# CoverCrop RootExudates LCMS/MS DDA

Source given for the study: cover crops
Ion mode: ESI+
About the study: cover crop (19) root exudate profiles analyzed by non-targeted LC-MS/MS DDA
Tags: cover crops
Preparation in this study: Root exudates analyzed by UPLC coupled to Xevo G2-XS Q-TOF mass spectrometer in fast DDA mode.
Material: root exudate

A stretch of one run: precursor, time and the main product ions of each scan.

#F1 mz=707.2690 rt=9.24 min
373.1216:100 319.1216:8 374.1271:7 536.2431:6 357.1467:6 495.1786:5 375.1178:5 374.1414:5 654.2926:4 690.4549:4 429.2656:4 671.2913:4 373.0692:3 597.7464:3 689.3818:3 351.1393:3 690.2958:3 665.9959:3 690.3285:3 225.0841:3 460.0335:3 646.3505:3 626.3326:2 131.0802:2 232.1712:2 352.8602:2 357.1120:2 648.3575:2

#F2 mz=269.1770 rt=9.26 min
252.1859:100 228.1441:89 129.0688:73 154.0876:73 137.0602:67 252.1743:56 167.0869:53 195.1254:53 222.1300:47 186.0897:46 240.1169:45 155.0884:45 228.1337:44 195.1100:41 181.1202:40 200.1050:39 254.1011:38 172.0749:37 210.0425:34 185.1200:33 224.1489:33 227.1681:32 181.1005:30 252.1666:29 180.0899:28 117.0711:27 267.1211:26 107.0872:24

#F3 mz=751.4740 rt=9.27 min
751.4824:100 669.3107:11 637.2852:7 693.3246:6 669.3365:5 687.3121:5 671.3114:4 670.3019:4 710.3672:4 357.1508:3 337.1956:2 692.2999:2 450.3303:2 575.3293:2 415.2251:2 416.2137:2 419.0745:2 688.3218:2 691.3162:2 132.0396:2 531.8478:2 265.1063:2 425.1747:2 570.3357:2 669.2777:2 415.2087:1 661.3128:1 688.3470:1

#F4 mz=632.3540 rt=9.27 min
597.3583:100 375.2410:86 498.4121:68 589.2747:66 299.1841:64 349.1555:64 401.2880:64 577.2734:64 385.1946:55 181.0878:52 185.1668:50 438.2607:48 124.0776:45 127.0709:45 411.2194:45 536.1684:45 613.2875:45 306.8429:43 397.7134:43 613.4485:43 123.0635:41 356.2459:41 433.2253:41 591.1072:41

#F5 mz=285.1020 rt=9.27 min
239.0915:100 225.0712:20 205.1235:18 212.0661:17 225.0811:17 240.0931:15 268.1224:11 268.1328:10 93.0717:10 225.1320:10 159.0403:9 226.0782:9 267.1722:9 267.1871:8 185.1185:8 240.2244:8 253.1005:7 131.0867:7 192.1082:7 145.1048:6 185.1346:6 130.0710:5 245.1428:5 241.1948:5 267.2031:5 135.1093:5 189.0604:5 226.1657:5

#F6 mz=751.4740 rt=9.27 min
751.4827:100 670.3190:17 669.3083:16 415.2155:8 133.0896:6 669.2904:5 675.3486:5 416.2341:4 715.4337:4 688.3295:4 553.3051:4 357.1564:3 137.0633:3 355.1720:3 418.2469:3 493.5718:2 691.3060:2 670.2136:2 133.0807:2 245.1521:2 418.1340:2 672.3701:2 735.4434:2 459.3782:2 594.2388:2 633.9539:2 677.3214:2 703.3234:2

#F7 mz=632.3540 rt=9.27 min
514.1985:100 465.2577:46 320.1474:39 476.7870:39 591.2841:39 133.0862:37 591.3267:33 551.2681:32 340.1640:30 371.1677:30 308.1542:26 415.1245:26 436.3063:26 438.2501:26 530.2254:26 389.7197:25 394.0423:25 615.3166:25 217.1066:24 243.1467:24 361.1662:24 155.0885:23 423.2382:23 520.7316:23 59.0531:22 357.2646:21 357.1393:20 521.3364:20

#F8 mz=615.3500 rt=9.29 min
472.3587:100 133.0886:95 510.7350:90 453.2122:88 124.0825:75 366.2675:72 574.2634:60 409.9575:58 101.1124:46 215.1488:45 461.2283:42 259.1557:39 301.0809:39 212.0876:36 305.1390:36 407.2998:36 303.0735:33 370.1613:33 205.0727:31 357.1475:31 408.1515:31 228.0840:30 277.2044:30 306.2348:30 307.2639:30 470.0167:30 493.1366:30 580.3260:30

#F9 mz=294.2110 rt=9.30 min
100.0397:100 182.1163:63 83.0181:33 100.0450:27 182.1290:26 95.0840:21 119.0884:20 253.2517:14 57.0709:13 252.1110:12 83.0841:12 111.0826:11 278.1141:11 212.1730:11 99.0519:11 109.0978:10 105.0759:10 133.1032:9 93.0801:8 123.1247:8 249.2288:8 183.1116:8 238.1554:8 92.0618:8 278.1261:8 161.0616:7 222.0828:7 97.0678:7

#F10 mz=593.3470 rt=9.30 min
298.1273:100 463.3503:98 223.0274:64 484.2512:57 349.1758:51 281.0692:49 260.0728:47 557.2577:47 307.1948:45 412.1721:45 534.0807:45 535.3297:45 582.6658:45 217.1537:43 274.1217:43 333.2420:43 444.7937:43 501.2230:43 549.3687:43 352.1251:42 550.3824:42 234.1311:40 91.0498:38 357.1480:38 383.6681:38 439.2604:38 494.1470:38 287.1219:36

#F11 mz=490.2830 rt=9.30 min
408.1304:100 367.1003:72 410.1351:32 369.1080:29 367.1207:21 368.1117:19 409.1354:18 490.2876:13 285.0903:11 208.0541:11 449.2473:10 229.0358:10 366.1068:9 313.0421:9 232.0732:8 409.1100:8 232.0838:6 246.0812:6 367.1656:6 426.1307:6 431.2846:6 245.1929:6 365.0996:6 330.1558:5 125.0986:5 403.2065:5 405.2334:5 340.0625:5

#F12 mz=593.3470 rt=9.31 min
147.1065:100 571.3517:69 490.0148:60 489.1909:56 549.3160:54 565.2801:54 435.2107:52 471.0516:52 512.1894:52 437.2208:46 435.2248:44 449.2914:44 495.1500:42 586.1665:42 117.0906:40 311.2237:40 353.2659:40 505.4368:40 207.0572:37 211.0923:37 281.3055:37 302.1031:37 394.2906:37 427.8112:37

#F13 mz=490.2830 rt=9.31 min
408.1362:100 367.1021:48 410.1327:36 408.1206:32 409.1272:15 368.1037:12 409.0927:9 368.1213:8 369.1056:8 365.1027:8 472.3270:6 233.0983:6 347.2644:5 368.0887:5 405.4424:5 231.1401:4 232.0849:4 422.3661:4 291.1328:4 412.3128:4 293.2590:4 293.1689:4 339.1349:4 371.2154:4 327.0655:4 327.1850:3 297.0081:3 449.1183:3

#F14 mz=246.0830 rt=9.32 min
187.0991:100 186.0885:90 186.0993:75 187.1113:36 124.0844:24 219.1238:20 145.0647:18 177.0079:15 188.1088:13 188.1003:11 232.1113:10 232.1038:9 93.0556:8 204.0962:8 167.0024:7 173.0769:7 117.0648:6 165.1198:6 79.0585:6 157.0854:6 123.0280:5 124.0908:5 159.0866:5 148.0945:5 205.1103:5 232.0937:5 122.9697:5 141.0748:5

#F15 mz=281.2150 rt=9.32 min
281.2121:100 91.0523:71 147.0487:66 203.0619:49 238.1687:49 123.1198:45 93.0690:40 200.1079:37 95.0859:34 208.1212:34 239.1743:32 248.0612:30 114.0966:29 264.1685:29 95.0798:27 109.0652:27 119.0973:27 223.0559:26 240.1787:26 196.1608:25 79.0547:24 83.0894:24 127.0837:24 239.2413:24 105.0720:23 217.0917:23 238.1352:23 97.1083:22

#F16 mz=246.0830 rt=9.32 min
187.0983:100 186.0919:88 124.0840:22 124.0902:20 188.1029:19 232.1316:10 217.1017:10 148.0820:9 117.0783:8 146.0601:8 232.0996:8 145.0620:7 144.0810:7 204.1314:6 131.0860:5 149.0870:5 172.0790:5 107.0560:4 141.0124:4 158.0972:4 228.1574:4 106.0313:4 165.0228:4 218.1060:4 93.0658:4 141.0802:4 131.0448:4 131.0776:4

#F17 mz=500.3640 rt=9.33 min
464.3791:100 482.3779:98 482.3973:84 208.1329:42 483.3872:41 126.0554:28 210.0845:19 126.0639:13 465.3860:12 419.1113:10 244.1604:9 465.3699:9 81.0755:5 112.1164:4 446.3633:4 357.1494:4 162.0800:4 110.0417:4 108.0496:3 99.0469:3 209.1423:3 272.1849:3 397.1842:3 127.0625:3 258.9815:3 263.2050:3 109.1010:3 379.1405:3

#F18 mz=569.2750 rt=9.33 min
529.2594:100 357.1482:80 358.1358:72 410.1581:72 405.2769:59 178.0054:52 328.1617:52 456.0485:52 312.0271:48 398.9629:48 348.1620:46 365.2574:46 529.2051:46 199.0940:43 210.0255:43 210.1100:43 523.2235:43 143.1234:41 355.1717:41 149.0199:39 159.1382:39 219.1724:39 381.1336:39 431.2572:39 503.2877:39

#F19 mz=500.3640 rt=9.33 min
482.3834:100 464.3711:47 208.1320:17 465.3859:13 483.3711:9 419.1205:7 483.3915:6 482.4178:5 210.0861:5 492.7966:5 464.4036:4 244.1497:4 483.4070:4 162.0723:4 209.0811:4 190.1304:3 162.0825:3 313.1412:3 126.0580:3 97.0308:3 482.3443:3 190.1195:3 465.3675:2 126.0488:2 123.0416:2 110.0315:2 378.1828:2 357.1532:2

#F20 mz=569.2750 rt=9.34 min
569.2805:100 204.0469:22 133.0929:21 346.1864:21 529.2375:21 358.1581:20 306.2312:16 407.1773:16 551.2142:15 525.3561:15 405.3764:14 441.1374:14 127.1106:13 349.2663:13 380.1769:13 525.2715:13 146.0201:13 451.1856:13 528.3068:13 275.2078:12 315.1415:12 526.8170:12 176.0853:12 349.2421:12 358.2233:12 361.1309:12 453.2101:12

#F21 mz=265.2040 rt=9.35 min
228.0982:100 250.0849:98 250.1271:96 117.0733:94 224.0675:93 208.0330:87 250.1746:85 175.1551:83 223.9893:82 235.1368:72 145.0688:67 149.1381:67 164.1211:63 263.2127:61 105.0362:59 208.1200:59 107.0915:57 175.0750:56 189.1736:56 229.0900:56 127.0576:54 222.0504:52 124.1005:48 250.1402:46 68.0578:44 236.1436:44 69.0411:43 127.0760:43

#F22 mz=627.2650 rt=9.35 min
627.2720:100 357.1456:23 345.1273:15 494.7770:13 187.0147:9 210.1149:9 324.2511:9 461.2910:9 509.3379:8 386.2281:7 466.1106:7 355.0774:7 378.2360:7 247.1369:6 372.0994:6 415.2642:6 293.2154:6 365.1287:6 524.2538:6 123.1127:6 358.1626:6 432.2251:6 404.1649:6 445.2320:6 511.7534:6 583.3187:6 225.1279:5 257.1746:5

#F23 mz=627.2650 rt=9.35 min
357.1465:100 383.2984:78 567.3405:73 321.2440:67 544.6030:65 355.1865:59 609.4662:59 545.1935:57 525.2925:55 341.2462:53 371.1614:49 525.2543:49 117.0629:47 59.0462:45 239.1795:45 609.1033:45 273.0784:43 89.0584:41 177.0522:41 358.1444:41 504.1526:41 515.2505:41 558.8083:41 472.3796:39 590.3486:39 229.0435:37 357.1332:37 358.1626:37

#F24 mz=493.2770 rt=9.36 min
412.1217:100 371.1003:73 411.1272:43 351.1311:18 461.5135:18 344.2265:17 411.1429:16 271.9763:15 233.0813:15 410.1446:14 412.1499:14 301.0214:12 370.1168:12 165.1692:11 226.1855:11 322.2483:11 219.0610:10 307.1646:10 286.0115:10 265.1124:9 371.1977:9 378.0680:8 370.1040:8 340.0608:8 218.0657:8 346.2325:8 339.1844:7 357.1501:7

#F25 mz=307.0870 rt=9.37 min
290.1140:100 291.1288:29 261.0735:24 275.0940:24 291.1158:13 147.0807:11 189.1400:11 199.1604:11 184.8801:9 185.0858:9 208.0649:8 197.1288:8 211.1236:8 107.0818:7 276.0982:7 261.1271:6 275.1067:6 236.1454:6 188.1526:6 192.0908:6 194.1202:6 209.1297:6 130.0640:5 97.1004:5 207.1328:5 246.1208:5 114.0280:5 225.1568:5

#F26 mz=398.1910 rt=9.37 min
357.1476:100 358.1466:23 95.0889:4 309.1731:2 156.1118:2 380.2289:2 260.0661:1 294.1375:1 357.1777:1 256.1011:1

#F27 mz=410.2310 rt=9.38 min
251.1453:100 279.1374:77 269.1533:33 252.1438:19 223.1146:12 252.1577:11 328.2171:11 323.2076:9 280.1577:9 270.1570:9 239.1805:9 328.1870:6 315.1663:6 382.1099:6 197.0901:6 369.1484:6 329.1847:6 148.0748:5 280.1376:5 329.0129:5 223.1619:5 191.1015:5 227.0907:5 246.0921:5 369.2477:5 329.1048:5 211.1252:4 159.0843:4

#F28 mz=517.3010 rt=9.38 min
353.1220:100 353.1444:79 391.1949:76 352.1601:61 324.0760:60 363.1835:48 436.1777:45 394.1621:43 261.1554:43 349.1609:43 303.2625:42 357.0586:38 271.7611:36 455.1143:32 398.2621:31 398.7184:31 235.1690:30 337.1202:30 229.0837:27 115.0692:26 201.1214:26 315.2021:26 355.1833:26 387.2155:26 474.1140:26 234.1833:25 477.1728:25 489.3027:25

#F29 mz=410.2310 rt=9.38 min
279.1466:100 251.1491:99 251.1373:95 279.1364:71 223.1156:51 131.0849:28 252.1487:26 280.1490:23 223.1241:20 191.1013:17 323.2132:15 251.1636:14 329.1767:13 270.1544:12 301.1740:12 269.1544:11 239.2008:11 181.0991:10 282.1931:10 371.1614:10 287.1688:9 328.1994:9 138.0650:8 227.1509:8 294.2290:8 278.1075:8 182.0269:7 285.8788:7

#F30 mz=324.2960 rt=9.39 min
283.2289:100 134.1050:99 237.0339:56 283.0518:45 289.1998:44 276.1963:39 220.1086:36 205.1276:35 182.9973:32 282.1835:30 125.1341:29 229.0708:29 121.0688:28 151.0374:28 209.0600:28 285.1042:28 97.1056:26 216.0765:26 213.0761:25 79.0548:24 109.1008:24 127.1098:24 165.1658:24 217.0422:24 71.0850:23 85.1030:23 168.9872:23 208.0271:23
